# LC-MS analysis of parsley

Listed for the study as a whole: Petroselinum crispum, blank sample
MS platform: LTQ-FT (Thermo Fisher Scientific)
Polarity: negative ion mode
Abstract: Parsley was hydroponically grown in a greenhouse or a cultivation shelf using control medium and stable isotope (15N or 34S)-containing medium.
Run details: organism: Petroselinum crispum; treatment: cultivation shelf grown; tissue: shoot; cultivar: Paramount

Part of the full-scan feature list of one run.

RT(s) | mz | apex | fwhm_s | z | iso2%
2418 | 767.2256 | 3.5e4 | 14 | 1 | -
2418 | 727.3032 | 2.5e4 | 25 | 1 | -
2418 | 745.2569 | 2.4e4 | 14 | 1 | -
2418 | 475.1283 | 2.4e4 | 29 | 1 | -
2418 | 875.3557 | 2.4e4 | 21 | 1 | 28
2420 | 845.3098 | 6.2e4 | 13 | 1 | -
2420 | 1103.2757 | 4.1e4 | 14 | 1 | 16
2422 | 775.3611 | 1.2e5 | 28 | 1 | -
2422 | 651.2872 | 5.2e4 | 31 | 1 | -
2422 | 367.1248 | 4.3e4 | 10 | - | -
2422 | 707.3138 | 4.3e4 | 33 | - | -
2422 | 525.2196 | 2.8e4 | 21 | - | -
2424 | 431.1562 | 6.3e4 | 17 | 1 | -
2424 | 707.2412 | 2.7e4 | 19 | 1 | -
2424 | 825.2469 | 2.5e4 | 13 | 1 | -
2424 | 614.1683 | 2.3e4 | 15 | - | -
2424 | 677.2303 | 2.2e4 | 15 | - | -
2427 | 503.1776 | 7.6e4 | 17 | 1 | -
2427 | 827.3196 | 3.0e4 | 28 | - | -
2427 | 365.1819 | 2.7e4 | 19 | - | -
2427 | 567.2302 | 2.6e4 | 13 | 1 | -
2429 | 687.3083 | 9.6e4 | 15 | 1 | 7
2429 | 843.2580 | 8.9e4 | 11 | 1 | 11
2429 | 741.3195 | 4.5e4 | 17 | - | -
2429 | 235.1187 | 2.5e4 | 26 | - | -
2429 | 825.3035 | 2.5e4 | 21 | 1 | -
2429 | 614.1705 | 2.4e4 | 20 | - | -
2429 | 449.1668 | 2.4e4 | 22 | - | -
2431 | 823.1942 | 7.2e4 | 23 | 1 | -
2431 | 367.1036 | 7.1e4 | 27 | 1 | -
2431 | 831.3508 | 6.5e4 | 15 | 1 | -
2431 | 1133.3244 | 5.2e4 | 13 | 1 | 20
2431 | 773.3457 | 4.4e4 | 15 | 1 | -
2431 | 875.3207 | 3.8e4 | 13 | 1 | -
2431 | 384.1149 | 3.8e4 | 24 | 1 | -
2431 | 841.3723 | 3.1e4 | 18 | 1 | -
2431 | 503.1987 | 2.2e4 | 28 | - | -
2433 | 629.2457 | 7.7e4 | 17 | 1 | -
2433 | 723.2722 | 5.4e4 | 18 | 1 | -
2433 | 660.2149 | 4.3e4 | 15 | 1 | -
